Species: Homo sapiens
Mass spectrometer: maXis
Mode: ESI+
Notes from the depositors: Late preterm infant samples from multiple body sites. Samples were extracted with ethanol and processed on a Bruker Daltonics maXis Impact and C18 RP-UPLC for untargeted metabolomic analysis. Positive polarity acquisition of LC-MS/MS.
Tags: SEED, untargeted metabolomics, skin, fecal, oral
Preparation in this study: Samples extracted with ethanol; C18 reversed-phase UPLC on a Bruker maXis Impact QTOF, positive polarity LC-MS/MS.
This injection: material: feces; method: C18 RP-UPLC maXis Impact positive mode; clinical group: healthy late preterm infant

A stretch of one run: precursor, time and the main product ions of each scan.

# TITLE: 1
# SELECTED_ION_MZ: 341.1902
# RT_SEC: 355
|MZ|Int.|
|---|---|
|81.070|6|
|93.068|5|
|105.033|100|
|105.070|6|
|106.036|7|
|133.065|7|
|149.060|6|
|149.099|4|
|163.075|88|
|164.077|5|
|190.947|6|
|285.132|11|
|341.190|54|

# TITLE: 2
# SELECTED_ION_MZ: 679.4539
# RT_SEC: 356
|MZ|Int.|
|---|---|
|199.147|1|
|335.219|1|
|337.102|7|
|338.106|2|
|341.193|1|
|357.281|1|
|363.117|5|
|364.121|1|
|365.067|1|
|365.132|14|
|365.188|1|
|365.224|1|
|366.138|3|
|367.141|1|
|367.210|1|
|415.277|1|
|501.346|1|
|676.406|1|
|677.344|1|
|677.428|2|
|679.454|100|

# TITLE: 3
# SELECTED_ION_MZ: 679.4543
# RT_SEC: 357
|MZ|Int.|
|---|---|
|125.096|1|
|191.104|1|
|199.148|1|
|209.153|1|
|259.171|1|
|335.215|1|
|337.102|5|
|338.104|1|
|363.115|2|
|365.133|11|
|365.193|1|
|365.224|2|
|366.136|3|
|367.206|3|
|368.206|1|
|457.270|1|
|677.357|1|
|677.427|1|
|679.455|100|

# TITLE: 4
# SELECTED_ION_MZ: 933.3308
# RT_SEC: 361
|MZ|Int.|
|---|---|
|469.043|9|
|619.219|100|
|620.223|35|
|621.221|11|
|637.230|11|

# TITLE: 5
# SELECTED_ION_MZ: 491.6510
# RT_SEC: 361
|MZ|Int.|
|---|---|
|105.033|40|
|149.059|61|
|150.062|6|
|197.011|7|
|215.021|11|
|267.053|6|
|285.062|9|
|334.094|100|
|335.097|13|
|371.077|12|
|389.087|10|
|475.102|28|
|476.105|8|

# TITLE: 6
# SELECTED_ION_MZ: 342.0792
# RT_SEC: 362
|MZ|Int.|
|---|---|
|95.049|6|
|105.033|100|
|106.036|6|
|149.059|70|
|150.061|6|
|150.983|18|
|163.075|9|
|168.993|9|
|194.972|5|
|195.008|11|
|212.982|16|
|230.994|7|
|238.998|19|
|265.011|5|
|283.023|27|

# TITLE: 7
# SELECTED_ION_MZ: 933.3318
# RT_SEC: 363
|MZ|Int.|
|---|---|
|469.043|9|
|619.219|100|
|620.222|36|
|621.220|11|
|637.228|12|
|638.233|4|

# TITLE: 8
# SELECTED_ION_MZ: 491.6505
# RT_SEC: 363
|MZ|Int.|
|---|---|
|105.033|40|
|149.059|63|
|150.062|6|
|197.011|7|
|215.021|12|
|267.051|6|
|285.061|10|
|334.093|100|
|335.096|13|
|371.076|13|
|389.087|9|
|475.102|29|
|476.105|8|

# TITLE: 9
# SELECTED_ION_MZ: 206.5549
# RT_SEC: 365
|MZ|Int.|
|---|---|
|77.040|15|
|94.065|5|
|95.049|25|
|105.033|100|
|106.035|8|
|117.000|13|
|150.983|17|
|160.987|9|
|168.992|5|
|179.000|41|
|184.003|5|
|197.010|76|
|198.015|6|

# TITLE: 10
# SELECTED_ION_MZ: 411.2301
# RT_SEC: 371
|MZ|Int.|
|---|---|
|105.031|9|
|109.100|5|
|121.101|6|
|149.056|10|
|161.095|5|
|197.007|9|
|215.022|9|
|411.229|100|

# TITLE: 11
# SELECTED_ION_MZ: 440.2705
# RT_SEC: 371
|MZ|Int.|
|---|---|
|85.030|7|
|105.033|50|
|109.101|8|
|144.100|9|
|149.058|43|
|152.994|12|
|162.976|11|
|173.018|7|
|180.988|42|
|197.010|7|
|215.019|27|
|233.074|8|
|267.050|16|
|268.260|17|
|271.068|15|
|282.080|8|
|285.059|19|
|299.255|100|
|300.256|33|
|334.094|18|
|371.076|8|
|399.071|13|

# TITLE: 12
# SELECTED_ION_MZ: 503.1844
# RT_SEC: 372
|MZ|Int.|
|---|---|
|105.033|13|
|149.058|100|
|150.061|10|
|193.083|4|
|282.080|5|

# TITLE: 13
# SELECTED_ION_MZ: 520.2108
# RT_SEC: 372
|MZ|Int.|
|---|---|
|105.032|13|
|149.058|100|
|150.062|10|
|184.071|25|
|193.083|8|

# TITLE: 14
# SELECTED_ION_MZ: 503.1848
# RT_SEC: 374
|MZ|Int.|
|---|---|
|99.043|5|
|105.033|22|
|149.058|100|
|150.061|11|
|163.073|5|
|282.081|6|
|501.277|4|
|501.320|4|

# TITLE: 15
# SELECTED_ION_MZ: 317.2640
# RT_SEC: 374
|MZ|Int.|
|---|---|
|105.033|39|
|149.058|100|
|150.062|10|

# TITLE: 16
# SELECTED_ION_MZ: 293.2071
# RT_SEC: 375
|MZ|Int.|
|---|---|
|81.069|7|
|91.053|7|
|93.071|6|
|95.048|27|
|105.031|9|
|105.069|6|
|107.048|9|
|119.084|5|
|121.064|6|
|123.078|5|
|147.080|4|
|149.057|6|
|149.093|7|
|151.110|100|
|152.115|11|
|163.110|9|
|197.010|13|
|215.019|38|
|233.029|5|
|291.188|6|
|293.207|73|

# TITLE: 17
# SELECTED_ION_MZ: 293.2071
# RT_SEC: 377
|MZ|Int.|
|---|---|
|95.048|30|
|105.033|42|
|151.110|100|
|152.114|13|
|160.990|10|
|174.991|18|
|177.124|9|
|178.999|36|
|179.139|9|
|192.997|18|
|197.010|54|
|215.019|83|
|215.054|12|
|216.023|10|
|231.052|10|
|233.064|10|
|247.078|14|
|249.061|42|
|267.045|10|
|277.264|9|
|285.061|19|
|293.206|38|

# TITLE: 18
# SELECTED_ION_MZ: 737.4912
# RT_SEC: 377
|MZ|Int.|
|---|---|
|149.057|1|
|157.098|1|
|163.073|1|
|189.112|1|
|227.126|1|
|271.112|1|
|337.100|1|
|365.133|1|
|421.172|1|
|421.215|1|
|423.222|1|
|493.226|1|
|614.267|1|
|674.286|2|
|675.292|1|
|734.309|6|
|734.411|1|
|735.317|2|
|735.424|1|
|735.484|1|
|737.493|100|

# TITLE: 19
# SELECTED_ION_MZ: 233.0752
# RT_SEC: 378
|MZ|Int.|
|---|---|
|73.028|12|
|101.023|100|
|102.027|7|
|128.985|7|
|146.998|7|
|165.004|6|
|174.989|8|
|193.002|10|

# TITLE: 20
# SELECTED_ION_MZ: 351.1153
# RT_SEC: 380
|MZ|Int.|
|---|---|
|105.031|14|
|163.031|5|
|197.011|7|
|215.017|8|
|225.049|4|
|329.202|5|
|349.218|4|
|351.115|100|

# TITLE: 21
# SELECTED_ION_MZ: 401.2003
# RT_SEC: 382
|MZ|Int.|
|---|---|
|105.033|4|
|109.100|2|
|115.958|2|
|149.058|12|
|150.057|2|
|163.073|2|
|184.071|2|
|197.009|4|
|215.019|5|
|271.068|7|
|289.079|7|
|345.140|37|
|346.140|2|
|399.300|3|
|401.201|100|

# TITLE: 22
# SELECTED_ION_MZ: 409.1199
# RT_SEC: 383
|MZ|Int.|
|---|---|
|105.034|7|
|123.081|4|
|149.059|4|
|163.073|5|
|215.022|8|
|327.154|8|
|405.152|6|
|407.137|6|
|409.121|100|

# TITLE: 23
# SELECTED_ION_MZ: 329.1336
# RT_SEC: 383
|MZ|Int.|
|---|---|
|105.032|27|
|119.048|47|
|120.051|4|
|149.058|100|
|150.062|6|
|163.073|64|
|164.077|6|

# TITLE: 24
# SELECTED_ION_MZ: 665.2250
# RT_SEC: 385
|MZ|Int.|
|---|---|
|89.059|4|
|133.084|7|
|337.100|78|
|338.104|17|
|351.114|100|
|352.118|18|
|663.419|41|

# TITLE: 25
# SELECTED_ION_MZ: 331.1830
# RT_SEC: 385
|MZ|Int.|
|---|---|
|105.032|27|
|119.048|11|
|149.058|100|
|150.061|11|
|163.073|11|

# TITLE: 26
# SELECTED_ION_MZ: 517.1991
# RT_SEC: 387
|MZ|Int.|
|---|---|
|105.033|10|
|149.058|100|
|150.061|11|
|193.083|7|

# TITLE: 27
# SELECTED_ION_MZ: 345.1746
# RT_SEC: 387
|MZ|Int.|
|---|---|
|105.032|32|
|106.037|2|
|158.979|2|
|163.074|23|
|164.077|5|
|215.041|9|
|228.976|4|
|233.051|14|
|267.023|3|
|285.036|2|
|289.113|45|
|290.117|6|
|345.174|100|

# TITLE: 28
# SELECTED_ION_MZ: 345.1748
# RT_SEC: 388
|MZ|Int.|
|---|---|
|105.032|43|
|149.057|3|
|158.980|2|
|163.072|30|
|164.076|4|
|215.041|7|
|233.053|15|
|289.113|52|
|290.116|5|
|345.174|100|

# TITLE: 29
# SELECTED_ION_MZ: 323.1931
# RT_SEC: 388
|MZ|Int.|
|---|---|
|109.004|12|
|136.998|100|
|155.008|13|

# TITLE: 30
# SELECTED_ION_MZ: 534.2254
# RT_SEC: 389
|MZ|Int.|
|---|---|
|105.032|11|
|149.058|100|
|150.061|12|
|193.082|9|

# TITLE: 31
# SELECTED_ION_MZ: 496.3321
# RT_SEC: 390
|MZ|Int.|
|---|---|
|104.106|22|
|124.998|5|
|184.071|100|
|185.074|6|
|313.267|4|
|478.322|4|
|496.332|20|

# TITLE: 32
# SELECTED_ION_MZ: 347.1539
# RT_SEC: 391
|MZ|Int.|
|---|---|
|105.033|15|
|155.066|39|
|160.959|4|
|163.075|5|
|178.970|5|
|215.022|5|
|235.030|61|
|285.060|5|
|289.115|5|
|291.091|100|
|292.095|9|
|329.291|6|
|345.173|10|
|347.153|33|

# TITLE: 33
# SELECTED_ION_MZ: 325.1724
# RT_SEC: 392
|MZ|Int.|
|---|---|
|98.983|41|
|110.983|21|
|136.998|13|
|138.977|55|
|156.987|100|
|213.050|6|

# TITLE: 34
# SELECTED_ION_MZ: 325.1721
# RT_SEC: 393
|MZ|Int.|
|---|---|
|98.983|43|
|110.983|25|
|136.997|20|
|138.977|62|
|156.988|100|
|197.008|6|
|213.049|9|
|215.020|9|

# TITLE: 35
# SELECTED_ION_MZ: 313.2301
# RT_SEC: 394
|MZ|Int.|
|---|---|
|105.032|35|
|149.057|100|
|150.061|4|
|313.230|11|

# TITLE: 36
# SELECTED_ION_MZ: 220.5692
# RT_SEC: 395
|MZ|Int.|
|---|---|
|77.038|9|
|95.048|13|
|105.032|78|
|106.036|4|
|150.983|18|
|160.988|8|
|168.992|9|
|178.998|36|
|197.009|65|
|198.015|5|
|215.019|100|
|216.021|5|

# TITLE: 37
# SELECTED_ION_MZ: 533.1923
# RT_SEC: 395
|MZ|Int.|
|---|---|
|105.032|81|
|106.036|7|
|163.073|68|
|164.076|8|
|197.009|6|
|215.019|11|
|359.075|5|
|362.122|88|
|363.125|11|
|399.104|9|
|503.129|100|
|504.132|32|
|505.136|7|
|521.138|13|

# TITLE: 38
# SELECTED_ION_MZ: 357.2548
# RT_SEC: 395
|MZ|Int.|
|---|---|
|105.032|92|
|163.073|100|
|164.075|5|
|357.255|55|

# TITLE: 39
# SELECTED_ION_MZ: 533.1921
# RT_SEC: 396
|MZ|Int.|
|---|---|
|105.032|98|
|106.036|8|
|163.073|75|
|164.076|8|
|178.999|4|
|197.009|8|
|215.019|13|
|359.074|5|
|362.122|79|
|363.125|9|
|399.105|11|
|503.129|100|
|504.132|31|
|505.134|6|
|521.139|12|

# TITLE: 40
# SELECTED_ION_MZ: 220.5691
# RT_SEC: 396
|MZ|Int.|
|---|---|
|77.039|14|
|95.049|10|
|105.033|73|
|106.036|5|
|150.982|28|
|151.985|4|
|160.987|10|
|168.992|14|
|178.999|29|
|197.009|60|
|212.983|4|
|215.019|100|
|216.022|10|

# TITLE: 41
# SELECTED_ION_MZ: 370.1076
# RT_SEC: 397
|MZ|Int.|
|---|---|
|95.048|9|
|105.032|100|
|106.036|6|
|150.982|5|
|163.073|45|
|209.022|13|
|212.982|5|
|253.011|18|

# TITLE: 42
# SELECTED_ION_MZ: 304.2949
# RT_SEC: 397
|MZ|Int.|
|---|---|
|91.054|79|
|92.058|7|
|212.234|100|
|213.238|12|
|304.295|74|

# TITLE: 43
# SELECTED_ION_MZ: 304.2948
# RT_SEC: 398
|MZ|Int.|
|---|---|
|91.053|99|
|92.057|7|
|212.234|100|
|213.236|16|
|304.295|75|

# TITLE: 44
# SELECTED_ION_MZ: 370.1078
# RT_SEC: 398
|MZ|Int.|
|---|---|
|95.048|5|
|105.033|100|
|150.984|10|
|163.072|45|
|164.075|5|
|178.997|5|
|197.009|6|
|209.023|13|
|215.020|9|
|253.012|26|
|368.142|6|

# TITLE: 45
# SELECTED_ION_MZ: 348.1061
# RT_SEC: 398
|MZ|Int.|
|---|---|
|105.033|100|
|106.034|16|
|107.038|4|
|149.058|39|
|160.989|9|
|163.073|11|
|164.075|5|
|165.078|6|
|178.998|17|
|197.011|19|
|215.019|32|
|216.024|4|
|345.197|6|

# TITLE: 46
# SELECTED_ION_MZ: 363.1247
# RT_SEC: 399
|MZ|Int.|
|---|---|
|95.048|5|
|105.032|100|
|106.035|15|
|163.073|44|
|164.075|15|
|178.998|5|
|197.008|10|
|215.019|18|

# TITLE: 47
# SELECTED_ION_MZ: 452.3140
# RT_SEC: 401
|MZ|Int.|
|---|---|
|89.059|18|
|101.095|7|
|105.032|14|
|107.069|8|
|111.043|11|
|145.120|23|
|149.058|7|
|155.068|100|
|156.070|7|
|157.083|23|
|163.024|5|
|163.073|4|
|163.130|41|
|164.133|4|
|173.079|15|
|217.104|15|
|255.154|8|
|261.129|10|
|295.068|12|
|311.041|4|
|317.189|19|

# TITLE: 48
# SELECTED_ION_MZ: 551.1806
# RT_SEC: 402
|MZ|Int.|
|---|---|
|105.032|11|
|149.057|100|
|150.061|10|
|193.082|7|

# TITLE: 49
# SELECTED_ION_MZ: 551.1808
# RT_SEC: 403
|MZ|Int.|
|---|---|
|105.032|12|
|149.057|100|
|150.061|9|
|193.083|6|

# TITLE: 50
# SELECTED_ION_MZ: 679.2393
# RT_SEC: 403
|MZ|Int.|
|---|---|
|335.213|8|
|337.098|51|
|337.199|11|
|338.102|10|
|355.209|5|
|365.129|100|
|366.132|22|

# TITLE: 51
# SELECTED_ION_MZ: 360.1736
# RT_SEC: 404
|MZ|Int.|
|---|---|
|105.032|100|
|106.035|7|
|163.073|100|
|164.076|9|
|197.009|7|
|215.019|11|

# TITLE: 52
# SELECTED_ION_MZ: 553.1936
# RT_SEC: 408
|MZ|Int.|
|---|---|
|105.031|5|
|106.049|4|
|149.057|7|
|163.073|8|
|164.076|1|
|227.121|1|
|233.075|2|
|293.208|1|
|333.086|20|
|334.092|4|
|335.098|1|
|388.300|1|
|399.102|1|
|415.071|2|
|431.158|17|
|432.160|4|
|551.313|1|
|553.194|100|

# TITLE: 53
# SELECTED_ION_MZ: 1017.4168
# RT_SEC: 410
|MZ|Int.|
|---|---|
|675.274|100|
|676.277|37|
|677.277|13|
|679.336|4|
|693.285|6|
|1013.588|5|
|1014.086|9|
|1014.592|5|

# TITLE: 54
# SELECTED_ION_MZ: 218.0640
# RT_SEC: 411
|MZ|Int.|
|---|---|
|77.038|11|
|95.048|22|
|105.032|100|
|150.981|48|
|151.984|6|
|168.989|22|
|178.999|18|
|194.974|6|
|197.007|56|
|212.980|16|
|214.978|6|
|215.017|85|
|216.018|7|

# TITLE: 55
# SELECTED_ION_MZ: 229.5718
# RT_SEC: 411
|MZ|Int.|
|---|---|
|77.038|9|
|95.048|13|
|105.032|71|
|106.035|5|
|160.989|15|
|178.997|33|
|197.007|52|
|215.017|100|

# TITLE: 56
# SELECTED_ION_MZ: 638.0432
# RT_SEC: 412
|MZ|Int.|
|---|---|
|85.099|12|
|87.042|12|
|89.058|63|
|102.065|17|
|121.062|40|
|124.078|20|
|133.082|100|
|144.073|41|
|147.076|16|
|165.086|18|
|166.086|38|
|177.107|57|
|188.099|17|
|221.132|18|
|247.197|60|
|291.222|33|
|337.194|22|
|363.166|12|
|365.123|12|
|407.191|29|
|451.216|33|
|495.241|22|

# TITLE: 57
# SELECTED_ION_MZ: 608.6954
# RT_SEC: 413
|MZ|Int.|
|---|---|
|85.100|11|
|87.042|12|
|89.057|46|
|102.065|17|
|121.062|34|
|124.077|19|
|133.082|100|
|144.073|29|
|146.091|12|
|147.076|16|
|165.087|16|
|166.086|24|
|177.107|51|
|188.096|12|
|221.132|11|
|247.199|52|
|291.223|25|
|407.192|26|
|451.216|28|
|495.241|23|
|605.405|20|
|606.409|12|

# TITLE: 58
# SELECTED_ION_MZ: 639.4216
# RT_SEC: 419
|MZ|Int.|
|---|---|
|87.047|11|
|89.062|41|
|102.070|18|
|121.068|38|
|124.084|19|
|133.089|78|
|144.080|12|
|146.097|9|
|147.084|14|
|155.103|10|
|165.095|19|
|166.096|9|
|177.116|33|
|221.143|9|
|247.211|44|
|291.238|29|
|407.212|9|
|451.238|10|
|636.388|100|
|636.889|66|
|637.390|33|
|637.892|10|

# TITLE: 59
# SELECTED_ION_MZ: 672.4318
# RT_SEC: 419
|MZ|Int.|
|---|---|
|85.104|12|
|87.047|11|
|89.062|65|
|121.068|27|
|133.089|100|
|144.080|27|
|147.084|23|
|165.095|16|
|166.094|20|
|177.116|50|
|188.108|11|
|221.143|15|
|247.210|70|
|248.214|16|
|291.238|52|
|363.184|15|
|407.212|33|
|451.239|41|
|495.268|28|
|647.380|20|
|647.882|13|
|669.398|13|

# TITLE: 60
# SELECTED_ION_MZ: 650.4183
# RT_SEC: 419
|MZ|Int.|
|---|---|
|85.104|17|
|89.062|70|
|121.068|34|
|133.089|100|
|144.081|31|
|147.084|21|
|149.099|12|
|165.095|20|
|166.094|21|
|177.116|50|
|188.108|11|
|221.143|14|
|247.211|75|
|248.215|13|
|291.238|48|
|363.185|14|
|407.212|37|
|451.240|44|
|452.241|10|
|495.266|29|
|539.295|12|
|625.364|16|

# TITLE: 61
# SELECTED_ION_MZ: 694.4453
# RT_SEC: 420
|MZ|Int.|
|---|---|
|87.047|11|
|89.062|59|
|121.067|31|
|133.089|100|
|144.081|32|
|147.084|23|
|149.100|10|
|165.095|19|
|166.093|22|
|177.116|49|
|221.145|14|
|247.211|69|
|248.215|11|
|291.238|61|
|363.186|14|
|407.211|34|
|451.239|35|
|495.265|28|
|669.391|28|
|669.896|21|
|691.410|14|
|691.917|11|

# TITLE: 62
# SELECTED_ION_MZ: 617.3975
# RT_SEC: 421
|MZ|Int.|
|---|---|
|89.062|41|
|102.070|11|
|121.067|33|
|124.083|13|
|133.089|64|
|144.079|12|
|147.083|12|
|165.094|16|
|166.094|10|
|177.115|27|
|247.210|40|
|291.237|25|
|407.211|11|
|451.238|12|
|477.997|10|
|495.266|9|
|540.016|24|
|558.023|8|
|614.372|100|
|614.873|65|
|615.375|35|
|615.874|9|

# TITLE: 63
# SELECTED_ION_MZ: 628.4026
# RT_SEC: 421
|MZ|Int.|
|---|---|
|85.104|12|
|87.047|12|
|89.062|59|
|121.067|34|
|133.088|100|
|144.080|25|
|147.084|21|
|149.099|13|
|165.094|21|
|166.094|17|
|177.116|47|
|221.142|12|
|247.210|72|
|248.213|13|
|291.237|45|
|363.184|14|
|407.209|37|
|451.237|33|
|495.264|26|
|603.350|19|
|603.851|11|
|625.371|14|
